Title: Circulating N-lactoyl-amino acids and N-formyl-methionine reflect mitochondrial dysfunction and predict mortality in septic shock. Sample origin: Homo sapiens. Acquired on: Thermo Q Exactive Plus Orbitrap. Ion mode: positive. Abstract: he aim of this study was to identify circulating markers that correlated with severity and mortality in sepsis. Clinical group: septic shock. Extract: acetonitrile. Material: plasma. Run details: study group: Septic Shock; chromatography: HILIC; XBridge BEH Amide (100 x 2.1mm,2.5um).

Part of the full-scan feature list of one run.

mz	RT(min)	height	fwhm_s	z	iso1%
167.083	4.12	5.2e5	7	-	-
190.086	4.12	4.3e5	7	1	11
247.048	4.12	3.7e5	7	-	-
683.248	4.12	3.0e5	7	1	30
85.028	4.12	2.4e5	3	-	-
207.112	4.12	2.4e5	7	-	-
631.395	4.12	2.2e5	7	1	40
385.219	4.12	1.9e5	7	-	-
77.038	4.12	1.8e5	8	-	-
314.150	4.12	1.8e5	12	-	-
93.070	4.12	1.5e5	5	-	-
427.207	4.12	1.5e5	6	-	-
174.055	4.12	1.5e5	8	-	-
148.076	4.12	1.2e5	6	-	-
911.996	4.12	1.2e5	5	-	-
281.031	4.12	1.1e5	5	-	-
892.012	4.12	9.6e4	5	-	-
759.572	4.12	9.6e4	9	-	-
417.165	4.12	9.3e4	11	-	-
121.065	4.12	7.7e4	8	-	-
158.117	4.12	6.8e4	9	-	-
380.255	4.12	5.6e4	17	-	-
200.139	4.12	5.1e4	11	-	-
591.253	4.12	4.6e4	7	-	-
94.065	4.14	1.1e6	15	1	7
175.079	4.14	9.7e5	7	1	8
707.906	4.14	8.8e5	7	1	20
136.076	4.14	8.5e5	7	1	8
253.056	4.14	5.5e5	7	-	-
80.049	4.14	5.1e5	28	-	-
723.880	4.14	4.1e5	7	1	20
894.009	4.14	2.5e5	6	-	-
163.086	4.14	2.1e5	7	-	-
915.991	4.14	1.8e5	5	-	-
912.929	4.14	1.5e5	6	-	-
115.075	4.14	1.3e5	7	-	-
397.110	4.14	1.3e5	12	-	-
172.067	4.14	1.0e5	20	-	-
74.023	4.14	1.0e5	8	-	-
297.105	4.14	9.7e4	5	-	-
502.117	4.14	6.7e4	11	-	-
316.114	4.14	6.2e4	8	-	-
104.062	4.14	6.0e4	5	-	-
173.081	4.14	5.8e4	9	-	-
269.030	4.14	5.6e4	5	-	-
270.006	4.14	5.5e4	7	-	-
872.985	4.14	5.4e4	5	-	-
233.020	4.14	5.1e4	6	-	-
784.583	4.14	4.9e4	15	-	-
164.070	4.14	4.6e4	22	-	-
702.951	4.16	9.9e5	6	1	19
646.415	4.16	5.4e5	6	1	33
203.052	4.16	5.1e5	11	-	-
654.228	4.16	4.8e5	12	1	33
285.219	4.16	4.4e5	7	2	45
685.925	4.16	4.3e5	7	1	21
234.167	4.16	2.2e5	7	-	-
285.123	4.16	1.9e5	18	-	-
477.213	4.16	1.7e5	15	-	-
676.210	4.16	1.6e5	8	1	33
275.123	4.16	1.5e5	7	-	-
794.467	4.16	1.5e5	5	-	-
339.133	4.16	1.5e5	7	-	-
651.370	4.16	1.5e5	7	1	58
296.149	4.16	1.4e5	6	-	-
281.113	4.16	1.4e5	5	-	-
317.160	4.16	1.3e5	14	-	-
305.162	4.16	1.3e5	8	-	-
268.008	4.16	1.3e5	8	-	-
765.865	4.16	1.2e5	6	-	-
359.124	4.16	1.2e5	13	-	-
430.161	4.16	1.1e5	12	-	-
301.089	4.16	1.1e5	6	-	-
896.007	4.16	1.1e5	5	-	-
261.094	4.16	7.8e4	7	-	-
782.568	4.16	7.1e4	13	-	-
673.352	4.16	6.8e4	6	-	-
150.055	4.16	6.6e4	8	-	-
340.126	4.16	6.1e4	13	-	-
508.311	4.16	6.1e4	8	-	-
644.399	4.16	5.3e4	7	-	-
384.082	4.16	5.1e4	47	-	-
412.186	4.16	4.9e4	7	-	-
825.281	4.16	4.5e4	8	-	-
256.118	4.18	5.5e5	7	1	12
226.082	4.18	2.5e5	8	-	-
135.003	4.18	1.4e5	12	-	-
786.599	4.18	1.2e5	30	-	-
302.196	4.18	1.2e5	8	-	-
629.389	4.18	9.9e4	7	-	-
712.281	4.18	9.7e4	5	-	-
632.363	4.18	9.5e4	9	-	-
452.139	4.18	8.0e4	11	-	-
399.325	4.18	7.4e4	5	-	-
291.138	4.18	7.3e4	12	-	-
244.079	4.18	6.1e4	6	-	-
495.160	4.18	5.8e4	11	-	-
154.061	4.20	6.9e5	6	-	-
446.259	4.20	2.1e5	6	-	-
158.092	4.20	9.4e4	11	-	-
246.108	4.22	6.7e5	8	-	-
213.087	4.22	3.2e5	5	-	-
326.145	4.22	2.0e5	8	-	-
182.092	4.22	1.0e5	5	-	-
216.043	4.22	9.5e4	8	-	-
132.093	4.22	8.3e4	7	-	-
203.139	4.22	7.7e4	6	-	-
620.398	4.22	7.5e4	9	-	-
257.074	4.22	7.2e4	11	-	-
87.092	4.22	4.5e4	23	-	-
290.134	4.24	5.9e5	12	-	-
402.233	4.24	5.3e5	6	-	-
361.139	4.24	4.6e5	12	-	-
985.946	4.24	4.4e5	7	1	37
245.092	4.24	3.9e5	6	-	-
451.135	4.24	3.7e5	13	-	-
981.949	4.24	1.7e5	7	1	31
649.263	4.24	1.0e5	7	1	35
86.538	4.24	9.3e4	7	-	-
104.769	4.24	9.2e4	7	-	-
153.066	4.24	5.6e4	25	-	-
100.993	4.26	9.0e5	5	-	-
146.117	4.26	6.9e5	7	1	6
173.128	4.26	2.4e5	6	-	-
133.099	4.26	2.4e5	7	-	-
572.269	4.26	2.0e5	7	1	41
101.105	4.26	1.8e5	5	-	-
418.142	4.26	1.6e5	15	1	27
363.162	4.26	1.6e5	5	-	-
154.084	4.26	1.5e5	7	-	-
647.208	4.26	1.4e5	11	1	45
157.076	4.26	1.2e5	6	-	-
408.179	4.26	1.1e5	14	-	-
92.877	4.26	1.1e5	5	-	-
377.134	4.26	9.3e4	7	-	-
898.935	4.26	8.6e4	14	-	-
175.086	4.26	7.0e4	6	-	-
432.311	4.26	6.4e4	12	-	-
201.102	4.26	5.9e4	11	-	-
450.321	4.26	4.5e4	9	-	-
297.154	4.28	6.1e5	6	1	15
86.426	4.28	5.4e5	8	-	-
133.060	4.28	4.7e5	3	-	-
416.110	4.28	4.4e5	6	-	-
319.136	4.28	3.9e5	5	-	-
667.275	4.28	3.5e5	12	1	36
170.056	4.28	3.0e5	7	-	-
319.160	4.28	1.8e5	5	-	-
402.284	4.28	1.4e5	7	-	-
100.991	4.28	1.4e5	6	-	-
103.050	4.28	1.2e5	12	-	-
226.022	4.28	1.1e5	6	-	-
531.894	4.28	1.1e5	7	-	-
190.107	4.28	1.1e5	7	-	-
266.105	4.28	1.0e5	9	-	-
482.191	4.28	7.7e4	9	-	-
237.112	4.28	7.6e4	6	-	-
651.965	4.28	7.4e4	7	-	-
519.173	4.28	7.0e4	6	-	-
364.141	4.28	6.5e4	9	-	-
157.061	4.28	6.3e4	14	-	-
142.061	4.28	5.6e4	8	-	-
217.082	4.28	4.9e4	7	-	-
414.300	4.28	4.9e4	13	-	-
376.511	4.28	4.6e4	5	-	-
86.539	4.30	4.8e5	6	-	-
964.919	4.30	4.2e5	6	-	-
313.930	4.30	2.8e5	7	-	-
558.882	4.30	2.7e5	7	1	21
818.886	4.30	2.3e5	7	1	19
386.983	4.30	2.2e5	7	-	-
83.024	4.30	2.1e5	6	-	-
198.719	4.30	1.9e5	8	-	-
88.542	4.30	1.8e5	7	-	-
629.402	4.30	1.7e5	7	-	-
246.119	4.30	1.7e5	5	-	-
418.107	4.30	1.6e5	5	-	-
686.793	4.30	1.2e5	5	-	-
331.941	4.30	1.2e5	7	-	-
759.851	4.30	1.1e5	5	-	-
362.142	4.30	9.0e4	12	-	-
194.462	4.30	8.4e4	7	-	-
355.263	4.30	7.9e4	8	-	-
132.044	4.30	7.7e4	8	-	-
386.947	4.30	7.6e4	7	-	-
189.063	4.30	6.6e4	5	-	-
86.650	4.30	6.3e4	5	-	-
422.811	4.30	5.5e4	5	-	-
81.053	4.30	4.8e4	25	-	-
393.129	4.30	4.7e4	8	-	-
327.008	4.30	4.4e4	38	-	-
245.077	4.32	4.6e5	7	1	13
258.054	4.32	3.7e5	6	-	-
477.150	4.32	3.4e5	11	1	26
353.219	4.32	3.1e5	7	2	48
132.065	4.32	3.0e5	7	-	-
92.877	4.32	3.0e5	5	-	-
90.055	4.32	2.1e5	9	-	-
273.169	4.32	2.0e5	6	-	-
237.148	4.32	2.0e5	6	-	-
255.159	4.32	2.0e5	6	-	-
209.056	4.32	1.6e5	6	-	-
317.091	4.32	1.5e5	3	-	-
173.055	4.32	1.5e5	8	-	-
219.138	4.32	1.4e5	6	-	-
427.207	4.32	1.1e5	7	-	-
550.244	4.32	1.0e5	6	-	-
822.919	4.32	9.2e4	8	-	-
659.805	4.32	9.0e4	8	-	-
306.137	4.32	8.5e4	7	-	-
541.878	4.32	6.6e4	6	-	-
178.035	4.32	4.6e4	8	-	-
404.994	4.32	4.4e4	6	-	-
275.110	4.34	9.8e5	6	-	-
115.087	4.34	5.0e5	11	-	-
200.091	4.34	2.4e5	8	-	-
295.151	4.34	1.5e5	7	-	-
291.084	4.34	1.0e5	5	-	-
267.059	4.34	1.0e5	9	-	-
891.941	4.34	8.4e4	6	-	-
164.074	4.34	8.3e4	8	-	-
218.059	4.34	7.1e4	5	-	-
197.081	4.34	6.4e4	9	-	-
290.196	4.34	5.7e4	6	-	-
653.245	4.34	5.1e4	19	-	-
276.180	4.36	1.1e6	6	1	14
364.098	4.36	9.5e5	5	1	10
191.114	4.36	5.8e5	6	-	-
546.254	4.36	2.7e5	7	1	22
116.034	4.36	2.1e5	6	-	-
909.914	4.36	1.3e5	5	-	-
618.383	4.36	1.2e5	7	1	49
279.157	4.36	1.2e5	13	-	-
394.106	4.36	1.1e5	8	-	-
492.190	4.36	1.1e5	9	-	-
134.058	4.36	9.4e4	9	-	-
490.175	4.36	8.4e4	8	-	-
593.201	4.36	8.0e4	7	-	-
350.116	4.36	6.5e4	8	-	-
162.022	4.36	6.4e4	10	-	-
178.086	4.36	5.0e4	9	-	-
436.253	4.36	4.5e4	11	-	-
314.123	4.38	6.7e5	5	-	-
574.136	4.38	4.3e5	6	1	23
202.107	4.38	3.2e5	5	-	-
221.092	4.38	1.9e5	13	-	-
261.087	4.38	1.7e5	6	-	-
400.269	4.38	1.5e5	11	1	28
514.172	4.38	1.3e5	6	-	-
184.097	4.38	1.3e5	5	-	-
89.071	4.38	8.8e4	14	-	-
103.039	4.38	8.7e4	11	-	-
701.259	4.38	8.6e4	11	-	-
551.210	4.38	8.3e4	7	-	-
114.037	4.38	8.1e4	9	-	-
606.347	4.38	7.7e4	12	-	-
138.091	4.38	7.0e4	8	-	-
200.996	4.38	5.9e4	16	-	-
253.142	4.38	5.9e4	5	-	-
165.063	4.38	5.4e4	9	-	-
581.238	4.38	5.3e4	5	-	-
377.145	4.38	4.6e4	7	-	-
226.128	4.40	6.1e5	5	-	-
163.096	4.40	4.7e5	5	-	-
430.126	4.40	3.7e5	5	1	16
191.091	4.40	1.9e5	5	-	-
258.074	4.40	1.6e5	5	-	-
247.058	4.40	1.0e5	5	-	-
293.136	4.40	1.0e5	12	-	-
134.118	4.40	1.0e5	41	-	-
124.076	4.40	8.7e4	11	-	-
87.044	4.40	7.3e4	9	-	-
601.265	4.40	5.9e4	13	-	-
218.102	4.40	5.5e4	7	-	-
305.086	4.40	5.2e4	5	-	-
100.076	4.42	4.1e5	7	-	-
301.096	4.42	3.8e5	7	1	12
665.259	4.42	2.0e5	5	-	-
277.096	4.42	1.8e5	7	-	-
155.042	4.42	1.5e5	6	-	-
152.071	4.42	1.5e5	11	-	-
158.081	4.42	1.0e5	8	-	-
237.087	4.42	9.8e4	8	-	-
171.016	4.42	7.2e4	6	-	-
279.134	4.42	6.0e4	5	-	-
274.165	4.42	5.2e4	6	-	-
649.265	4.42	5.0e4	6	-	-
199.063	4.44	3.1e5	7	-	-
348.238	4.44	1.9e5	7	1	23
277.085	4.44	1.5e5	8	-	-
86.099	4.44	7.5e4	5	-	-
88.076	4.46	8.6e5	19	1	5
906.939	4.46	8.2e5	7	1	25
260.070	4.46	5.3e5	6	-	-
156.065	4.46	4.4e5	6	-	-
279.097	4.46	2.7e5	6	-	-
174.076	4.46	2.0e5	6	-	-
372.155	4.46	1.7e5	6	1	22
221.045	4.46	1.4e5	6	-	-
317.150	4.46	1.3e5	7	-	-
275.123	4.46	9.5e4	10	-	-
127.050	4.46	8.9e4	7	-	-
374.161	4.46	8.4e4	5	-	-
133.099	4.46	5.7e4	8	-	-
131.083	4.46	5.3e4	5	-	-
140.002	4.46	4.5e4	16	-	-
370.085	4.48	1.1e6	7	1	14
137.071	4.48	7.3e5	21	-	-
924.950	4.48	3.4e5	6	1	29
129.066	4.48	2.8e5	18	-	-
172.096	4.48	2.6e5	10	-	-
317.091	4.48	2.1e5	6	-	-
386.059	4.48	2.1e5	6	-	-
301.079	4.48	2.0e5	6	-	-
75.055	4.48	1.7e5	16	-	-
217.068	4.48	1.7e5	7	-	-
196.058	4.48	1.6e5	6	-	-
258.054	4.48	1.2e5	7	-	-
291.120	4.48	1.0e5	10	-	-
171.113	4.48	9.5e4	10	-	-
186.112	4.48	8.0e4	7	-	-
353.192	4.48	7.2e4	6	-	-
389.181	4.48	5.7e4	12	-	-
99.066	4.48	5.7e4	13	-	-
162.112	4.48	5.4e4	18	-	-
88.869	4.48	5.0e4	23	-	-
135.003	4.48	4.8e4	14	-	-
215.102	4.48	4.7e4	6	-	-
204.086	4.50	8.5e5	8	1	9
186.076	4.50	3.3e5	8	-	-
492.143	4.50	2.9e5	8	1	24
392.067	4.50	2.6e5	8	-	-
138.055	4.50	2.4e5	8	-	-
162.076	4.50	2.2e5	6	-	-
126.055	4.50	9.5e4	13	-	-
330.059	4.50	6.6e4	5	-	-
138.066	4.50	6.3e4	33	-	-
408.041	4.50	5.3e4	6	-	-
478.215	4.50	4.7e4	34	-	-
120.056	4.50	4.5e4	11	-	-
132.065	4.52	3.7e5	4	-	-
129.102	4.52	3.5e5	8	-	-
230.138	4.52	3.0e5	6	-	-
951.911	4.52	1.9e5	8	1	36
857.801	4.52	1.6e5	11	-	-
915.903	4.52	1.5e5	6	-	-
359.124	4.52	1.4e5	11	-	-
198.087	4.52	9.6e4	6	-	-
184.058	4.52	8.2e4	5	-	-
120.102	4.52	7.7e4	7	-	-
119.070	4.52	5.6e4	5	-	-
386.124	4.52	4.7e4	11	-	-
168.063	4.54	1.0e6	5	1	6
114.055	4.54	9.9e5	4	-	-
140.047	4.54	8.1e5	7	-	-
187.057	4.54	6.7e5	5	-	-
260.053	4.54	5.3e5	7	-	-
222.097	4.54	4.6e5	8	1	7
95.060	4.54	3.9e5	7	-	-
142.086	4.54	3.2e5	6	-	-
165.076	4.54	2.3e5	6	-	-
128.070	4.54	2.3e5	16	-	-
335.111	4.54	2.1e5	5	-	-
321.078	4.54	1.8e5	6	-	-
104.992	4.54	1.7e5	13	-	-
182.102	4.54	1.6e5	5	-	-
160.097	4.54	1.5e5	12	-	-
167.081	4.54	1.0e5	5	-	-
72.044	4.54	1.0e5	11	-	-
357.094	4.54	9.1e4	5	-	-
94.052	4.54	8.0e4	5	-	-
106.065	4.54	6.3e4	5	-	-
116.082	4.54	4.9e4	8	-	-
115.070	4.54	4.5e4	8	-	-
102.055	4.56	7.8e5	10	-	-
148.042	4.56	3.8e5	5	-	-
815.816	4.56	3.7e5	13	1	20
87.026	4.56	2.7e5	6	-	-
102.037	4.56	2.7e5	5	-	-
85.028	4.56	2.6e5	5	-	-
144.065	4.56	2.6e5	8	-	-
189.073	4.56	1.9e5	5	-	-
154.047	4.56	1.9e5	6	-	-
203.052	4.56	1.7e5	5	-	-
162.013	4.56	1.6e5	5	-	-
199.001	4.56	1.5e5	18	-	-
80.948	4.56	1.5e5	10	-	-
90.055	4.56	1.4e5	5	-	-
178.107	4.56	1.3e5	7	-	-
105.104	4.56	1.3e5	7	-	-
279.031	4.56	1.2e5	5	-	-
243.139	4.56	1.2e5	5	-	-
134.031	4.56	1.1e5	5	-	-
283.140	4.56	1.1e5	5	-	-
430.161	4.56	1.1e5	11	-	-
200.128	4.56	1.0e5	5	-	-
220.151	4.56	9.8e4	5	-	-
189.123	4.56	8.4e4	7	-	-
959.896	4.56	7.7e4	5	-	-
180.077	4.56	7.6e4	5	-	-
